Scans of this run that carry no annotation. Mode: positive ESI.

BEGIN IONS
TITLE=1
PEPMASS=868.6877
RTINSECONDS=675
307.2666 7
308.2629 2
533.2567 8
534.2592 3
592.2673 21
593.2758 100
594.2780 23
595.2749 3
END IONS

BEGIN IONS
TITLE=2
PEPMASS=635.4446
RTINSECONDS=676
210.9833 7
225.1265 7
231.0801 7
233.0155 7
269.2270 6
334.3079 7
335.2495 8
336.3255 7
337.3295 8
363.3494 5
368.3541 6
383.3875 7
393.3077 8
417.0388 8
432.2508 5
471.3061 8
480.4716 5
485.3595 5
549.4983 6
578.4276 7
604.4573 5
620.4277 9
632.4542 6
632.5511 5
632.5782 8
633.4732 8
633.5571 6
635.4487 100
END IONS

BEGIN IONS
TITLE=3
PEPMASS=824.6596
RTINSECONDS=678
219.1792 7
283.2350 6
307.2648 100
307.3165 6
308.2696 8
333.2676 4
351.2880 4
352.2945 5
353.1851 6
377.3187 5
395.3050 7
432.1939 4
477.1880 5
511.4065 8
521.2956 5
535.3983 7
545.3710 6
608.9892 5
612.2277 4
683.4130 5
684.4628 5
730.4847 6
735.5207 5
743.3515 4
820.6754 5
821.5102 5
821.6125 7
822.6447 6
END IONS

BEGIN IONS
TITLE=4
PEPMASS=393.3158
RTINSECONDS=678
179.0993 100
343.1965 30
377.2763 85
END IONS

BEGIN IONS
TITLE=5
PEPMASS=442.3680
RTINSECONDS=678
176.0719 27
177.0705 4
187.0804 4
218.0775 5
300.1200 4
311.1671 3
399.2362 2
426.3314 6
440.4153 6
442.3683 100
END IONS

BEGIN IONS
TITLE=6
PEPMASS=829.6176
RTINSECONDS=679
177.0561 12
187.1495 12
218.1566 7
221.1107 10
237.2096 9
245.1105 8
245.2251 8
246.2365 12
298.2738 12
307.2722 16
308.2776 21
310.2478 7
319.2373 9
370.3704 8
391.2987 11
520.4228 8
521.3964 10
549.4186 7
601.5195 8
650.6226 9
651.6080 11
698.4282 8
741.5587 7
812.5239 7
826.4324 10
827.4391 20
827.6233 9
829.6154 100
END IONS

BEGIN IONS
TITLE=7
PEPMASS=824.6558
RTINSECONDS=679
259.2417 14
307.2616 100
308.2659 35
311.2715 9
317.2075 10
332.1932 9
333.2868 16
354.1267 12
413.3784 10
426.2616 9
511.3438 10
523.3915 9
553.5562 9
554.0225 9
560.0290 8
563.2612 11
574.4136 13
593.3936 10
599.4904 12
645.6551 9
660.5332 8
697.4300 9
702.9890 8
742.4695 12
804.6428 14
821.6265 21
821.6979 8
822.6420 9
END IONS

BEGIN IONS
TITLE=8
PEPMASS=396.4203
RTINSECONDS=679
238.0637 7
239.2331 10
263.9424 10
285.2983 6
289.2924 15
342.9353 9
394.3429 8
396.4206 100
END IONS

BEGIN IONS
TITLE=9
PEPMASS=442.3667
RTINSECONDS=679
177.0688 1
195.0694 3
252.1043 2
288.9661 1
294.1066 4
313.1212 4
387.2474 3
420.1999 2
439.3828 3
439.9765 3
440.4225 3
440.4821 4
442.3660 100
END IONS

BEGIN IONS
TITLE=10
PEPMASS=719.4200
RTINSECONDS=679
179.1368 13
189.1636 9
215.0492 10
237.0793 13
265.0735 10
367.1381 10
378.2230 16
381.3171 10
384.3217 12
423.3575 11
424.3662 13
437.3442 16
438.3413 9
551.3348 20
562.4001 14
580.3613 11
589.3320 9
594.3865 18
596.3876 10
599.4971 9
607.3807 13
620.4016 10
659.5438 13
667.4269 10
705.4884 11
706.5195 15
716.4382 12
719.4173 100
END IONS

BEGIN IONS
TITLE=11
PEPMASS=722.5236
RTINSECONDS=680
227.0577 7
373.1370 7
439.2141 7
453.2318 7
457.2223 5
495.2677 88
496.2794 14
534.4344 5
551.3309 100
552.1589 6
552.3323 35
552.4908 6
553.3492 9
579.3621 5
601.5029 7
607.3884 65
608.4066 39
609.3935 13
663.4579 43
664.4607 14
685.4357 53
686.4389 6
705.4827 4
719.4288 41
719.6101 7
720.4285 22
720.5016 7
720.6049 15
END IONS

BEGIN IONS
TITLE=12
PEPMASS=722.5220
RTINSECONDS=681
203.1743 6
273.1776 4
291.1717 4
346.3557 5
347.3329 6
421.2274 6
437.3318 5
495.2675 53
496.2717 13
551.3279 100
552.3353 28
607.3938 48
608.3897 24
615.4703 6
647.4119 5
663.4506 26
664.4526 6
685.4391 44
686.4233 7
704.3821 4
705.4770 5
719.4203 39
719.5222 6
719.6183 7
720.4025 11
720.4493 8
720.5441 5
720.6262 9
END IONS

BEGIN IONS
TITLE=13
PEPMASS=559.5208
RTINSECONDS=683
207.1031 10
214.1249 8
281.2184 9
411.3572 7
417.3001 9
518.2486 4
559.5161 100
END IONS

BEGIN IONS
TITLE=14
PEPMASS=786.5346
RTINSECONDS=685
170.1086 31
219.1066 30
243.0886 29
247.1277 31
291.2133 36
349.2409 30
393.2183 30
396.2317 35
431.3087 28
440.2192 31
489.3577 49
495.2677 47
497.2676 32
517.3851 36
521.0847 33
525.3237 40
552.3333 60
558.2879 27
572.3873 38
607.3854 100
608.3856 59
663.4501 50
664.4666 27
669.4032 27
757.5613 30
773.4865 26
782.4714 55
783.5421 35
END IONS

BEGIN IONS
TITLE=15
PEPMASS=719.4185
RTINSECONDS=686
177.1716 13
211.1403 11
213.0825 9
239.2399 11
275.2040 11
327.0851 10
393.3098 10
419.2287 12
420.2557 9
435.3320 9
464.3647 9
480.2879 10
494.2702 9
495.2819 16
551.3267 34
603.5422 9
607.3885 15
663.4808 9
664.4642 15
699.4506 9
699.6263 10
702.5563 10
705.5013 9
706.5127 17
716.4304 16
717.4623 10
717.5864 13
719.4163 100
END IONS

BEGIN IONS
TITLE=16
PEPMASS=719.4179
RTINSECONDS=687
201.0288 11
201.1641 9
281.0748 7
309.2209 8
328.0843 9
360.0634 7
360.2977 8
411.3768 7
421.3471 7
453.2981 11
461.3276 8
495.2638 30
496.2502 11
551.3292 21
552.5676 8
606.4467 8
607.3856 29
620.3969 7
699.4540 15
705.5045 19
710.3885 8
715.4126 8
716.4171 8
716.5576 7
717.3151 8
717.4070 9
717.5869 20
719.4199 100
END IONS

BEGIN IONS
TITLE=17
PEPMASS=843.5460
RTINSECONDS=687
189.1618 6
201.1630 7
283.2618 13
308.2724 12
323.1884 10
337.2173 7
346.0984 7
355.0717 8
361.3073 7
429.2672 7
431.2699 6
503.2434 52
504.2533 14
505.2545 7
521.2560 13
522.2586 8
542.3900 10
565.2463 100
566.2534 52
567.2589 6
592.2808 6
594.2911 9
728.4047 6
785.6002 6
824.6742 7
840.4494 6
841.7438 8
843.5473 19
END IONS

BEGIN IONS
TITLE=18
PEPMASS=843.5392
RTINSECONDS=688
182.1888 17
294.1704 10
303.0239 9
307.0569 13
328.2349 11
352.1679 11
355.0710 9
356.0745 16
492.2048 12
503.2436 64
504.2534 44
505.2463 9
521.2521 12
522.2578 10
523.0162 9
547.3303 10
565.2412 100
565.4608 12
565.5374 19
566.2439 40
567.2367 29
639.5095 10
770.5499 10
805.5652 9
839.6479 17
841.5211 10
841.6255 16
843.5464 20
END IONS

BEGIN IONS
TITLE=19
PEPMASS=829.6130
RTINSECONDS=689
221.1030 11
239.0951 35
239.1215 15
285.0105 18
298.2708 10
299.0541 13
307.2591 10
355.0665 59
359.0447 9
361.0203 12
409.2986 11
416.0388 9
427.2015 10
429.0886 11
443.3363 10
461.2294 11
477.2923 12
477.3286 13
650.6197 9
663.5502 9
702.4958 10
773.4767 10
781.5815 13
791.6353 14
826.4376 50
827.4521 18
827.5447 15
829.6185 100
END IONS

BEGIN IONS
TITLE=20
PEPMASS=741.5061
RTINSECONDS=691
236.1451 12
257.2354 9
263.2401 15
283.2428 8
297.2369 20
307.2605 12
308.3015 11
317.2840 8
329.2442 12
363.2359 15
396.2678 8
417.6863 11
421.2752 8
427.2651 11
460.3681 8
462.2089 8
463.3242 10
490.2483 8
543.0720 10
565.4491 14
611.3677 8
645.4302 13
709.4307 15
722.5708 8
738.4168 21
739.4050 8
739.4770 13
741.5131 100
END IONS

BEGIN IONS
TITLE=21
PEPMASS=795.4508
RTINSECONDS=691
219.9988 10
222.1158 8
261.2133 6
397.2869 9
404.3848 7
442.3292 9
455.3092 9
499.3029 7
500.4062 9
516.4001 7
517.3317 8
535.4232 8
552.3476 9
580.4204 8
670.4229 7
672.4097 7
697.3318 9
733.5854 6
736.5886 7
762.6174 10
776.5803 8
776.6196 7
791.5664 10
792.5815 15
792.6083 16
793.4580 7
793.5811 21
795.4453 100
END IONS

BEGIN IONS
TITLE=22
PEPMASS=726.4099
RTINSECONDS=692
175.1483 12
185.1358 12
217.1651 22
233.1928 13
247.1476 11
249.1747 13
257.2271 13
291.2112 10
306.2385 16
326.0961 19
378.3311 12
379.1923 10
401.1896 11
407.4118 15
433.3117 25
461.0548 12
465.2046 11
502.1913 11
552.3481 20
599.5114 10
677.5364 11
685.4288 15
704.5413 13
723.5296 12
724.3923 67
724.5613 13
724.7567 12
726.4077 100
END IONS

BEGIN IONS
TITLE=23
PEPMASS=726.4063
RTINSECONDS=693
184.0746 11
191.1824 21
215.1765 21
217.1631 14
243.2043 13
263.2442 11
313.2199 10
351.1519 15
378.3176 19
380.3571 18
411.2173 9
417.3437 12
420.0896 12
433.2979 10
455.2182 11
463.3126 12
551.3794 11
575.3098 16
654.5459 13
677.5185 10
706.4962 20
709.5629 13
723.4253 9
723.6492 10
724.3960 97
724.5800 19
724.6888 13
726.4089 100
END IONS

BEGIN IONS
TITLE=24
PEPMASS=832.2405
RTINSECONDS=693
221.0887 7
225.0426 13
227.0379 8
239.0943 34
266.9951 12
281.0530 24
285.0102 9
299.0604 55
300.0592 9
303.0201 8
341.0159 12
344.9745 10
355.0710 100
356.0701 31
359.0285 30
360.0257 11
361.0283 9
373.0806 11
375.0768 8
400.9849 7
415.0408 20
416.0301 11
429.0870 11
462.9446 7
828.4278 6
829.4210 8
829.4728 9
830.4404 12
END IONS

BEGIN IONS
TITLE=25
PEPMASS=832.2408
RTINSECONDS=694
221.0852 24
225.0449 31
239.0944 64
240.0940 13
267.0006 11
281.0519 22
282.0538 16
286.0158 11
295.1070 11
299.0616 65
301.0588 27
341.0157 23
355.0726 100
356.0711 35
357.0674 34
359.0298 26
360.0252 11
373.0827 22
400.9896 12
415.0438 34
416.0459 20
429.0948 21
430.0895 19
828.4091 12
828.4548 16
829.4268 19
829.6191 15
830.4637 14
END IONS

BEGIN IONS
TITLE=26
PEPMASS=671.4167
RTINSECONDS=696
140.0609 7
250.2429 11
283.2748 8
300.2989 15
303.2340 10
366.2809 8
370.3127 11
383.3682 14
395.1438 12
397.3483 11
402.2955 12
467.4679 6
469.3783 9
477.4966 12
525.4387 9
544.3986 12
557.5492 11
607.5243 13
614.5352 17
616.4865 6
636.4914 7
667.5781 7
671.4236 100
END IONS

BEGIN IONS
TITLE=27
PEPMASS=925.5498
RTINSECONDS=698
259.9756 7
279.2468 9
348.1204 7
353.1809 8
365.3909 9
452.2076 10
495.2753 6
510.2204 8
521.2758 6
552.1953 6
559.2355 9
570.2686 10
571.2261 6
587.2149 5
588.2227 7
595.4675 5
603.2607 8
605.2825 6
647.2573 10
799.5479 10
800.5566 22
821.5823 6
874.6729 5
881.5776 6
921.4598 6
922.0127 100
922.6234 11
923.0098 21
END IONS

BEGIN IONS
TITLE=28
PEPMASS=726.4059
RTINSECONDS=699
205.1574 16
269.0716 14
277.2561 15
283.2607 10
326.2630 17
365.2672 7
395.2325 13
403.2397 8
421.2771 11
434.3305 8
452.2781 10
454.2157 14
455.2621 11
467.3219 10
474.2722 9
475.2753 11
533.4449 7
579.9533 12
608.3813 8
626.5143 8
645.5009 15
647.5690 8
680.5914 11
693.3253 7
705.5173 11
723.5667 12
724.3994 51
726.4050 100
END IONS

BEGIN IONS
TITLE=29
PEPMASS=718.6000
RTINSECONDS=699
182.1490 15
243.2049 12
253.1101 10
269.2307 11
273.2181 9
274.1022 8
293.1306 12
346.1592 7
382.3469 14
411.3640 15
442.3673 9
523.0727 12
543.3182 11
560.4340 9
561.4648 12
574.4964 18
577.5294 10
597.1870 7
681.5349 9
687.4393 8
700.5404 9
703.6002 12
705.5618 9
715.4196 21
715.6179 18
716.5773 12
716.7343 10
718.6001 100
END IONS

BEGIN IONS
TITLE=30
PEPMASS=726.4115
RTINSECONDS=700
189.1640 11
191.1071 10
205.1036 7
223.1542 15
244.1116 13
292.2087 8
306.0884 14
335.2181 10
337.1615 8
362.3393 8
365.2648 10
378.2570 7
389.3622 12
395.3462 7
418.2584 6
437.3176 11
451.3476 10
505.4586 8
542.5261 7
685.4397 6
695.3262 8
711.4370 7
722.5563 6
723.5824 7
723.6272 9
724.3926 91
724.5554 8
726.4045 100
END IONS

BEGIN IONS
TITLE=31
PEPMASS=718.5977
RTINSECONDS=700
219.1157 7
243.1333 5
273.1876 6
290.1775 7
292.2010 6
308.3014 6
341.2791 4
404.3143 10
411.3601 6
423.3538 14
433.3128 8
439.3442 6
491.2440 5
516.5156 7
520.1001 5
547.3495 4
547.3967 4
576.4951 5
577.5236 7
606.4448 5
612.3656 7
655.5914 4
688.4717 7
715.4330 5
716.4099 5
716.4336 7
716.5552 12
718.6013 100
END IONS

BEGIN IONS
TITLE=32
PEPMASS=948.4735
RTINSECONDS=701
233.1686 13
432.2803 13
510.2395 22
514.3526 20
549.1216 13
566.1649 13
567.1679 36
584.1677 15
596.1589 19
600.5087 15
610.1486 29
611.2269 17
612.1534 12
613.1511 24
641.1800 33
642.1666 15
653.1664 23
656.1907 17
669.1710 99
670.1663 46
671.1713 100
672.1698 50
673.1756 25
674.1718 13
696.4877 12
891.4534 15
900.6456 18
946.7097 19
END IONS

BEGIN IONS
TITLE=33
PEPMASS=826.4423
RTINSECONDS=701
221.0793 9
244.1068 14
337.0213 16
407.3688 11
408.3311 15
409.3802 9
453.3394 10
514.1743 12
547.0427 13
554.0082 17
590.5054 11
615.4728 12
659.2007 11
671.7253 8
684.0303 6
696.3666 10
712.4710 9
742.3423 13
823.6081 20
824.5640 5
824.5929 7
824.6863 14
826.4375 100
END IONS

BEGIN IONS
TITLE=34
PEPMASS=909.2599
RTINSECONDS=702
225.0447 28
239.0969 29
241.0926 21
299.0619 43
300.0651 41
355.0715 71
356.0681 40
359.0284 53
360.0227 25
429.0926 100
430.0840 42
431.0840 21
492.0477 23
504.2562 41
537.2265 19
538.2586 43
539.2515 22
625.2636 28
626.2668 32
627.2711 83
631.2552 31
633.2657 25
661.8901 19
887.5677 31
888.5724 24
905.5880 43
905.6846 21
906.5807 42
END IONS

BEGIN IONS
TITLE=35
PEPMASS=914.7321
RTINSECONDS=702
231.1191 10
307.2661 74
308.2743 25
309.2801 100
310.2824 12
311.2709 9
320.2136 10
354.3247 10
391.2842 10
403.9881 8
430.0891 11
433.1165 8
441.2590 9
491.0428 10
513.5182 8
536.9257 10
576.5145 11
632.1182 9
632.2604 18
635.4307 12
638.2827 9
639.3117 13
676.2933 9
797.5484 8
885.5399 9
910.5404 11
911.6848 9
912.7084 9
END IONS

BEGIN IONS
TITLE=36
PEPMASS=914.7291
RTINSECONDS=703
291.2780 10
295.1863 10
307.2036 11
307.2650 100
307.3442 9
309.2812 34
311.1201 15
359.0640 11
363.0471 9
418.0489 11
497.3113 12
506.3696 8
551.3026 9
556.2385 8
582.2070 19
597.4787 8
614.2306 16
631.2557 17
632.2542 45
677.2892 11
830.6544 11
843.6621 10
877.4734 8
879.5626 8
885.5557 8
910.5522 13
911.6694 8
912.7759 9
END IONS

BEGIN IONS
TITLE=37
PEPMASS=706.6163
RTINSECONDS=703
201.1317 14
257.2381 14
271.1693 6
283.2532 6
305.0956 7
311.2941 100
312.2995 23
335.2055 23
361.0334 14
396.1473 12
414.0617 12
435.1798 14
447.2881 10
464.3671 8
503.4183 9
574.4684 15
575.4897 16
575.5676 12
579.3673 19
601.5925 12
641.5164 19
669.4092 8
672.5558 17
690.6070 13
703.6528 11
END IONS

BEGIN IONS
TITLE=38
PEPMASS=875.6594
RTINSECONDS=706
300.0677 5
307.2577 7
307.8425 5
309.2769 12
311.2831 6
351.2475 9
451.3412 5
517.4628 4
579.5833 3
592.2578 9
593.2769 5
694.6741 6
781.4729 5
819.6588 9
844.4089 3
871.5709 13
873.4589 6
873.5061 4
873.5984 11
875.6617 100
END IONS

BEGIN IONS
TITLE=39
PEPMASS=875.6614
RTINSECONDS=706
199.0304 7
225.1420 3
227.0949 5
253.1590 5
307.2576 9
309.2751 12
310.2823 5
311.2838 4
437.2392 4
497.3594 2
525.2552 3
553.2843 5
592.2446 2
592.2770 4
593.2704 3
594.2701 4
597.1476 2
597.2719 7
637.6032 3
701.5046 4
759.5164 4
765.0049 4
815.6130 4
871.5714 3
872.5707 3
873.5850 3
873.6834 2
875.6605 100
END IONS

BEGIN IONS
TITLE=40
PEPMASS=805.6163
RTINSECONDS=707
265.0764 14
280.2563 22
308.2654 37
309.2682 19
310.2897 26
372.2376 11
374.2154 14
393.2452 11
439.4162 13
475.3474 10
536.4095 17
554.0150 14
557.2842 33
601.5140 12
607.4820 14
618.4352 15
654.4332 13
659.5450 11
683.4344 41
685.4244 18
728.5736 11
772.5084 12
784.6231 14
787.4924 39
788.4733 14
788.5167 12
803.6447 11
805.6120 100
END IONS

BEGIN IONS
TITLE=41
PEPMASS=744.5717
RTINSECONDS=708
203.1855 10
305.1709 13
360.2864 11
438.2856 9
459.0421 9
501.3328 14
569.4984 6
599.4958 9
600.4885 16
655.5307 15
676.5838 100
676.7248 10
677.5693 10
677.6119 29
678.5666 10
682.5500 11
687.5237 17
693.5187 7
697.5616 13
741.4932 30
741.5653 22
741.6138 8
742.4044 8
742.5029 12
742.6134 20
744.5613 9
END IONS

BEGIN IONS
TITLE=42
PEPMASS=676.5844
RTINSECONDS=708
183.0235 15
183.0890 9
250.0831 14
338.2640 10
363.2766 14
415.3674 9
522.9501 11
607.4899 13
632.4215 8
674.5523 9
674.6086 8
676.5768 100
END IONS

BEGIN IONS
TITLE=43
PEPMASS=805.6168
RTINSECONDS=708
168.0757 12
283.2653 9
284.2696 14
308.2632 7
310.2755 7
319.1059 10
383.2415 14
435.2837 8
441.3746 7
460.2925 9
504.3640 7
544.2822 7
557.2714 9
558.2965 7
580.3756 8
619.4836 7
639.2054 10
665.1978 8
683.4249 21
684.4205 16
709.4200 7
711.4287 7
787.4805 11
788.4810 16
802.4207 7
803.5766 6
803.7019 10
805.6139 100
END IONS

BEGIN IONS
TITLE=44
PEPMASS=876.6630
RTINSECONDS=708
309.2689 18
434.3145 12
473.7280 27
553.2900 9
565.2407 14
594.2596 21
629.4206 14
665.3802 14
676.5871 7
706.6348 11
776.5434 18
803.5765 12
815.5797 16
819.1555 18
842.6484 16
860.8856 7
872.6316 9
873.2432 13
873.4612 14
873.5829 23
874.5547 18
874.6844 8
875.1496 14
876.6562 100
END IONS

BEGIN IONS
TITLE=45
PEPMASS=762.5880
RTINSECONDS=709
173.1495 6
185.1400 6
274.2252 8
284.2736 6
337.2659 6
352.1432 6
364.2078 9
415.0454 6
448.3435 5
492.3630 7
504.4118 9
520.3379 5
531.4310 6
571.0070 9
604.4618 7
624.3904 7
650.4598 36
650.5705 7
651.4622 22
653.2518 5
660.5068 6
664.5780 5
695.5322 6
717.9592 6
759.5745 10
759.6209 11
760.5847 6
762.5833 100
END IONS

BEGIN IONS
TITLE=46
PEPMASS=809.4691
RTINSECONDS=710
183.1406 3
191.9988 4
375.2366 3
412.3605 3
457.1555 5
489.3726 3
494.3932 4
526.3315 4
533.4007 4
558.2753 2
565.4376 3
577.0753 3
604.4117 3
613.0745 6
685.4380 3
685.5961 5
689.5169 2
750.6577 3
788.4805 3
805.6174 16
806.2388 3
806.6006 10
807.6497 8
809.4714 100
END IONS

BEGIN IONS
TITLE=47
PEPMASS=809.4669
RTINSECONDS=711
223.2150 4
251.1978 4
272.0896 3
283.2618 7
284.0909 5
327.0920 3
336.2077 3
350.3028 5
394.3301 3
403.3196 5
445.2294 3
580.3878 4
585.3324 3
632.4802 3
683.4197 7
684.4310 4
685.4236 5
756.5496 4
757.5428 4
786.0931 3
788.4898 4
793.5477 3
805.6337 6
806.5652 3
806.6182 6
807.5661 5
807.6357 6
809.4708 100
END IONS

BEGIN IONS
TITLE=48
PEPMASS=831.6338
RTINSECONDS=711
219.1866 2
225.2410 2
246.0341 1
267.0828 2
268.0934 3
285.0027 2
285.1048 3
287.1768 2
301.2838 1
307.2711 4
309.2779 4
310.2836 2
311.2823 1
399.3567 1
549.2465 2
553.2795 2
608.4310 2
661.4554 1
663.4381 2
761.6001 1
787.4814 2
795.5765 2
827.4392 2
828.4531 10
829.4629 4
829.5742 2
829.6380 3
831.6350 100
END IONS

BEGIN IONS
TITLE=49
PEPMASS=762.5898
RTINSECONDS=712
184.0752 3
244.1511 3
279.0731 3
311.2063 3
335.2204 3
384.3294 3
387.3309 3
418.2665 4
464.2612 3
476.3442 3
481.2735 3
494.3379 4
502.3873 3
530.3893 3
538.3145 4
594.3063 4
604.4689 6
606.4799 10
607.4883 3
620.4861 5
621.4874 4
648.5203 3
650.4680 27
651.4657 8
652.4623 3
702.6011 3
760.5785 5
762.5857 100
END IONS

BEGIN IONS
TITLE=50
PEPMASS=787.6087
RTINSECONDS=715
181.1182 3
184.0749 5
195.1344 3
245.1205 3
269.2312 2
306.1870 4
307.2633 3
308.2661 6
309.2705 3
310.2791 7
311.2808 2
353.2455 4
364.3067 3
372.3286 3
519.2099 4
583.3228 4
632.5043 3
663.4547 4
686.4871 3
700.5144 3
709.4131 4
720.5836 3
721.6324 3
729.4464 2
784.5594 7
785.5918 2
785.6418 3
787.6063 100
END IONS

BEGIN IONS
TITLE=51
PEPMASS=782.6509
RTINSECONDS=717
184.0720 23
205.1988 5
217.1216 5
233.1390 5
301.0731 3
307.2631 89
308.2641 17
309.2809 100
310.2823 28
341.2314 4
383.2398 5
427.2887 4
435.2422 4
439.3559 4
491.3234 3
497.3609 7
582.3541 4
597.4902 6
694.5336 4
712.5309 5
754.5172 4
760.6428 5
761.6300 5
762.6071 7
778.6639 3
779.6105 6
780.5306 7
780.6058 7
END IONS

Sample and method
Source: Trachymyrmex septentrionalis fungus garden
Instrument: maXis
Material: fungus garden
Method: C18 reversed phase, ESI, maXis Q-TOF
Extract: dichloromethane/methanol
Study: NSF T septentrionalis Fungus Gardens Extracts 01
